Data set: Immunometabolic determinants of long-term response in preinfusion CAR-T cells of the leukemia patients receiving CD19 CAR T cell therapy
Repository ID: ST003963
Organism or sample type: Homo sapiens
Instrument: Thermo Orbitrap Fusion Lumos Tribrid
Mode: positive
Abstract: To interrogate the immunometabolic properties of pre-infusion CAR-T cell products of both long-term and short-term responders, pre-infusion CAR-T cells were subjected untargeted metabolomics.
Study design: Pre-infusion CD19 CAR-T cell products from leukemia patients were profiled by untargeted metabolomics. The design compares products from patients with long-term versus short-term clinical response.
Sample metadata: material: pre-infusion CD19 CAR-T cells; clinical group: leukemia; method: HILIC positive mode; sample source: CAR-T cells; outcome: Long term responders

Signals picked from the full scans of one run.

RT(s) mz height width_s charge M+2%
678 155.0815 3.3e5 85 - -
678 129.0658 2.0e5 96 - -
678 171.1128 1.9e5 55 - -
678 189.1235 1.6e5 60 - -
679 84.0443 1.6e5 81 - -
679 197.0921 1.0e5 74 - -
679 195.9683 1.8e5 55 - -
679 161.0920 1.8e5 59 - -
679 135.0553 1.4e5 58 - -
679 178.0724 1.3e5 90 - -
680 131.0815 1.9e5 91 - -
680 130.0863 1.6e5 84 - -
681 151.0965 3.1e5 58 - -
681 539.1637 1.0e5 44 - -
681 74.0964 6.1e5 8 - -
682 152.0819 1.0e5 57 - -
682 104.0706 5.7e5 5 - -
682 187.1078 4.8e5 66 1 -
682 157.0972 3.4e5 85 - -
682 72.0443 2.5e5 73 - -
682 215.1391 2.4e5 51 - -
682 116.0706 2.2e5 127 - -
682 141.1022 1.9e5 53 - -
682 89.0709 1.4e5 60 - -
682 134.0713 1.2e5 67 - -
682 215.1026 9.8e4 71 - -
683 145.0972 8.3e5 57 1 -
683 201.1234 6.8e5 62 1 -
683 126.1365 4.3e5 73 - -
683 147.1129 3.8e5 54 - -
683 74.0600 2.1e5 55 - -
683 137.0588 1.8e5 96 - -
683 112.0757 1.4e5 73 - -
683 139.0178 1.0e5 26 - -
683 181.0973 1.0e5 58 - -
683 174.0761 9.9e4 55 - -
684 129.1022 9.2e5 10 1 -
684 101.0709 3.6e5 73 - -
684 111.0916 1.9e5 49 - -
684 143.9948 9.4e4 26 - -
684 126.0550 5.9e5 25 - -
684 99.0552 4.5e5 21 - -
684 132.1212 3.4e5 68 - -
684 80.1309 2.2e5 148 - -
684 125.0557 1.6e5 75 - -
684 167.0815 1.5e5 73 - -
684 144.0656 1.2e5 96 - -
684 90.0549 9.4e4 70 - -
685 96.0443 8.5e5 5 - -
685 111.0552 6.1e5 12 - -
685 100.0757 5.5e5 26 - -
685 297.9913 2.8e5 31 - -
685 187.1442 1.7e5 52 - -
685 139.0866 1.6e5 70 - -
685 159.1491 1.5e5 47 - -
686 143.1179 2.7e5 55 - -
686 124.0869 9.4e5 9 - -
686 99.0552 4.8e5 18 - -
687 200.0231 8.7e5 47 - -
687 101.1073 5.4e5 55 - -
687 173.0921 1.5e5 69 - -
687 112.0393 9.0e4 55 - -
687 237.9789 3.0e5 55 - -
687 114.0661 2.7e5 112 - -
687 119.0604 1.6e5 54 - -
687 162.0761 1.2e5 79 - -
687 335.9469 1.1e5 33 - -
688 137.0709 2.4e5 31 - -
688 87.0440 2.0e5 68 - -
688 128.0706 1.2e5 78 - -
688 126.1026 1.1e5 19 - -
688 97.0760 3.6e5 74 - -
688 85.0760 3.5e5 43 - -
688 102.0549 1.8e5 64 - -
688 197.1034 1.6e5 10 - -
688 331.0024 1.2e5 118 - -
688 179.0925 9.9e4 21 - -
688 137.0819 9.0e4 9 - -
689 127.0866 8.9e5 66 1 -
689 83.0603 7.0e5 14 - -
689 113.0709 6.3e5 4 - -
689 125.0709 5.7e5 72 - -
689 160.1161 3.0e5 58 - -
689 93.0214 2.9e5 62 - -
689 109.0760 2.7e5 68 - -
689 87.0553 2.6e5 87 - -
689 178.2836 2.5e5 3 - -
689 72.0807 2.3e5 52 - -
689 214.9876 2.3e5 25 - -
689 115.1229 1.8e5 54 - -
689 98.9752 1.7e5 45 - -
689 102.0913 1.2e5 60 - -
689 199.0391 1.0e5 33 - -
689 300.2019 1.0e5 52 - -
689 95.0184 9.8e4 70 - -
689 126.0913 9.3e4 28 - -
689 338.9676 9.1e4 23 - -
689 112.9784 9.0e4 35 - -
689 108.0443 8.8e4 40 - -
689 96.0443 9.6e5 6 - -
689 114.1106 2.1e5 56 - -
689 153.0659 1.5e5 57 - -
689 170.0811 9.4e4 87 - -
689 139.0179 8.8e4 13 - -
690 137.0709 2.2e5 28 - -
691 143.0815 4.5e5 151 - -
691 110.0600 3.0e5 92 - -
691 116.1069 1.3e5 62 - -
691 133.0971 1.2e5 59 - -
691 185.0922 2.7e5 78 - -
691 97.9913 1.8e5 45 - -
691 171.0764 1.2e5 94 - -
691 159.0764 9.4e4 94 - -
692 74.0964 7.0e5 9 - -
692 141.0052 1.7e5 47 - -
692 138.0549 1.2e5 66 - -
692 113.9636 9.3e4 22 - -
692 113.0709 6.7e5 14 - -
692 149.0710 1.8e5 57 - -
692 199.1078 1.3e5 88 - -
693 86.0600 3.9e5 28 - -
693 371.1013 1.4e5 121 - -
693 313.9637 1.3e5 26 - -
693 158.9725 1.2e5 68 - -
693 256.9645 1.0e5 25 - -
693 154.0050 9.3e4 44 - -
693 253.9512 1.0e5 35 - -
694 129.1022 7.7e5 2 - -
694 218.9843 4.7e5 57 - -
694 173.9848 1.9e5 49 - -
694 175.1078 1.5e5 66 - -
694 256.8899 1.2e5 53 - -
694 234.9567 1.2e5 36 - -
694 315.9641 1.0e5 33 - -
694 438.3791 9.3e4 7 - -
694 193.9301 1.2e5 35 - -
694 242.9826 1.2e5 87 - -
694 133.0760 8.8e4 51 - -
695 197.0008 8.7e5 54 - -
695 111.0552 5.4e5 10 - -
695 199.9990 1.7e5 81 - -
695 217.1048 1.6e5 8 - -
695 153.9789 8.9e4 47 - -
695 288.2535 2.4e5 13 - -
695 177.9577 2.1e5 56 - -
696 275.9346 3.1e5 66 - -
696 218.9342 1.7e5 54 - -
697 180.9785 3.8e5 45 - -
697 200.2010 1.5e5 14 - -
697 262.9816 1.3e5 33 - -
697 228.2323 1.2e5 13 - -
697 274.2742 3.4e5 11 - -
697 256.3000 1.3e5 8 - -
697 352.3211 1.2e5 11 - -
698 228.1960 1.3e5 15 - -
699 123.0804 2.6e5 19 - -
699 136.0658 1.0e5 14 - -
699 149.0234 9.1e4 15 - -
699 391.2843 1.6e5 7 1 -
699 97.0647 1.4e5 18 - -
699 291.9071 1.3e5 71 - -
700 192.1020 1.0e5 38 - -
700 150.0914 2.0e5 41 - -
701 142.1590 9.8e4 11 - -
702 262.9070 1.7e5 11 - -
702 74.0964 6.4e5 4 - -
702 252.0197 4.5e5 10 - -
702 210.9931 2.2e5 13 - -
702 236.9983 1.1e5 7 - -
702 241.0234 9.6e4 9 - -
705 102.0549 2.8e5 2 - -
705 197.1033 7.5e5 4 - -
705 179.0928 5.9e5 4 - -
705 137.0821 3.2e5 4 - -
705 202.1083 2.1e5 4 - -
705 196.1192 1.9e5 4 - -
705 85.0396 1.8e5 8 - -
705 96.0556 1.3e5 13 - -
705 161.0821 8.9e4 3 - -
706 140.0818 9.0e5 5 - -
706 99.0552 6.7e5 10 - -
706 81.0447 6.5e5 5 - -
706 163.0978 3.0e5 5 - -
706 100.0392 2.2e5 6 - -
706 117.0658 1.8e5 7 - -
706 126.0662 1.6e5 10 - -
706 96.0682 1.4e5 5 - -
706 75.0553 1.3e5 7 - -
706 166.0974 1.2e5 8 - -
706 121.0635 1.1e5 5 - -
706 138.1025 9.7e4 6 - -
707 126.1026 6.1e5 7 1 -
707 111.0916 5.6e5 7 1 -
707 113.0709 5.1e5 3 1 -
707 128.1182 4.2e5 6 - -
707 153.1135 3.1e5 7 - -
707 99.0916 1.4e5 10 - -
707 154.0975 1.2e5 5 - -
707 142.0975 1.1e5 8 - -
707 128.0818 1.1e5 8 - -
